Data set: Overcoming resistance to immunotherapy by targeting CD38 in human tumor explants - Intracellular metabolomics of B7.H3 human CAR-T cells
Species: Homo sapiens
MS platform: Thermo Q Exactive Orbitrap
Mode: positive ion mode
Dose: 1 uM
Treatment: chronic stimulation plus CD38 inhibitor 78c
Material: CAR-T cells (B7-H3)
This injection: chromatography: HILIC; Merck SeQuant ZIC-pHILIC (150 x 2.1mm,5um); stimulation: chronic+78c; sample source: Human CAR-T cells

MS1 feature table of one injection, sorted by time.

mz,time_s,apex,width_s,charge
236.077,518,4.0e5,20,-
298.113,518,3.4e5,9,-
304.066,518,3.3e5,16,-
716.025,518,3.3e5,17,-
227.055,518,2.8e5,16,-
314.085,518,2.8e5,8,-
392.288,518,2.7e5,90,-
263.087,519,1.3e6,14,-
306.082,519,7.1e5,12,-
189.985,519,5.4e5,9,-
323.071,519,3.1e5,10,-
291.082,519,2.8e5,16,-
324.093,519,2.6e5,12,-
110.024,519,2.5e5,21,-
201.087,520,1.6e6,15,-
212.056,520,3.0e5,13,-
720.019,520,2.7e5,17,-
147.029,521,1.8e6,9,-
129.018,521,5.8e5,9,-
332.147,521,5.8e5,12,-
162.076,521,5.7e5,46,-
214.032,521,4.7e5,18,-
307.026,521,3.2e5,9,-
338.098,521,2.8e5,36,-
274.092,523,1.2e6,14,-
302.071,523,1.1e6,13,-
662.061,523,6.6e5,14,-
269.061,523,5.3e5,20,-
181.038,523,5.2e5,14,-
208.045,523,4.7e5,14,-
198.097,523,4.0e5,13,-
280.102,523,3.8e5,42,-
243.061,523,3.1e5,12,-
391.028,523,2.8e5,8,-
313.050,523,2.7e5,6,-
660.064,524,9.0e5,14,-
344.041,524,3.8e5,13,-
301.074,524,2.8e5,13,-
190.035,525,6.8e5,17,-
336.053,526,2.3e6,15,-
179.041,526,1.5e6,14,-
342.044,526,1.5e6,14,-
283.050,526,1.4e6,14,-
287.044,526,1.3e6,14,-
553.060,526,6.9e5,7,-
289.041,526,5.5e5,10,-
210.061,526,4.7e5,16,-
452.045,526,3.5e5,9,-
397.045,526,3.3e5,9,-
445.054,526,3.1e5,10,-
500.054,526,2.9e5,6,-
285.047,527,2.1e6,14,-
707.076,527,2.0e6,14,1
503.052,527,2.0e6,14,-
177.044,527,1.8e6,15,-
393.050,527,1.8e6,14,-
495.063,527,1.5e6,11,-
450.048,527,1.4e6,14,-
721.055,527,1.3e6,14,-
607.061,527,1.2e6,11,-
658.067,527,9.7e5,10,-
554.057,527,9.2e5,13,1
389.056,527,8.2e5,13,-
603.067,527,7.6e5,10,-
550.063,527,6.4e5,13,-
505.048,527,6.4e5,12,-
79.229,527,6.2e5,14,-
79.228,527,5.0e5,13,-
79.451,527,4.9e5,13,-
79.007,527,4.9e5,14,-
79.006,527,4.0e5,13,-
337.051,527,3.5e5,6,-
664.059,527,3.2e5,10,-
118.050,527,3.1e5,21,-
79.673,527,2.8e5,10,-
442.059,528,2.3e6,14,-
391.053,528,1.6e6,15,-
605.063,528,1.2e6,11,-
395.047,528,1.2e6,15,-
552.061,528,1.1e6,13,-
609.057,528,8.7e5,11,-
656.070,528,6.0e5,10,-
102.055,529,1.8e6,14,-
718.022,529,3.9e5,17,-
207.098,529,3.4e5,8,-
611.054,529,3.2e5,10,-
203.066,531,2.2e6,7,-
78.067,531,2.1e6,7,-
366.133,531,2.1e6,10,-
74.060,531,7.5e5,7,-
245.077,531,6.1e5,7,-
167.092,531,5.7e5,3,-
293.098,531,4.4e5,30,-
110.071,532,2.4e6,9,-
164.091,532,2.2e6,9,-
344.073,532,2.1e6,7,-
422.050,532,2.1e6,6,-
215.066,532,2.0e6,6,-
187.069,532,1.9e6,5,-
388.080,532,1.8e6,8,-
244.093,532,1.7e6,8,-
412.118,532,1.2e6,6,-
105.104,532,1.2e6,10,-
387.084,532,9.6e5,7,-
458.123,532,9.1e5,6,-
117.076,532,8.5e5,9,-
176.092,532,8.5e5,23,-
197.056,532,4.9e5,8,-
129.102,532,4.0e5,20,-
258.068,533,1.7e6,14,-
258.224,533,1.7e6,9,-
304.586,533,1.6e6,6,-
518.039,533,1.5e6,7,-
447.051,533,1.4e6,5,-
98.984,533,1.3e6,6,-
536.118,533,1.2e6,7,-
414.065,533,1.1e6,8,-
255.109,533,8.6e5,13,-
166.063,533,7.2e5,13,-
166.027,533,6.8e5,13,-
445.163,533,6.1e5,7,-
318.077,533,6.0e5,16,-
134.081,533,4.1e5,16,-
71.072,533,3.0e5,16,-
523.199,534,1.7e6,5,-
384.066,534,1.2e6,8,-
185.102,534,5.8e5,7,-
104.136,534,5.6e5,11,-
175.073,534,4.0e5,11,-
389.180,535,1.3e6,6,-
269.095,535,1.3e6,7,-
135.096,535,1.0e6,13,-
71.073,535,9.2e5,8,-
104.112,535,8.4e5,16,-
114.066,535,7.1e5,9,-
181.097,535,6.6e5,16,-
535.121,535,5.1e5,7,-
182.084,535,4.5e5,15,-
86.095,535,4.0e5,13,-
265.112,536,1.9e6,17,-
98.984,536,1.5e6,6,-
240.100,536,1.0e6,10,-
537.195,536,9.0e5,5,-
290.135,536,8.8e5,13,-
104.102,536,5.5e5,9,-
431.147,538,1.5e6,8,-
133.074,538,8.5e5,9,-
221.019,538,8.3e5,10,-
118.066,538,5.9e5,17,-
258.144,539,1.1e6,13,-
468.122,539,8.8e5,9,-
440.130,539,5.4e5,7,-
86.060,540,1.3e6,14,-
288.055,540,9.7e5,11,-
114.055,540,7.4e5,17,-
296.098,541,1.5e6,10,-
237.108,541,9.3e5,30,-
358.115,541,7.8e5,6,-
309.129,541,6.2e5,10,-
363.071,541,4.1e5,5,-
367.039,541,4.0e5,12,-
303.082,542,7.2e5,11,-
217.082,542,6.2e5,14,-
399.049,542,5.6e5,9,-
122.071,542,4.6e5,30,-
226.993,542,4.0e5,13,-
386.119,542,3.8e5,12,-
211.019,543,2.3e6,13,-
345.057,543,1.6e6,14,1
430.110,543,1.3e6,10,-
293.011,543,1.1e6,9,-
212.103,543,1.0e6,12,-
243.184,543,3.1e5,13,-
404.130,543,2.8e5,8,-
156.102,543,2.4e5,47,-
217.130,544,4.9e5,12,-
314.993,544,4.9e5,10,-
244.082,544,4.0e5,13,-
278.124,544,3.5e5,9,-
247.092,546,1.5e6,10,-
273.120,546,6.0e5,10,-
277.103,547,1.8e6,10,1
155.045,547,1.1e6,9,-
119.045,547,8.2e5,14,-
188.103,547,6.7e5,12,-
165.081,547,3.6e5,10,-
118.066,547,3.4e5,15,-
240.142,547,2.8e5,49,-
307.027,547,2.5e5,5,-
192.087,547,2.4e5,13,-
349.114,548,9.0e5,14,1
201.135,548,8.8e5,15,-
435.159,548,7.2e5,12,1
194.103,548,5.1e5,12,-
141.066,548,4.3e5,32,-
280.102,548,3.3e5,15,-
203.103,548,2.6e5,14,-
323.095,549,1.8e6,16,1
230.114,549,8.0e5,12,-
137.071,549,5.6e5,22,-
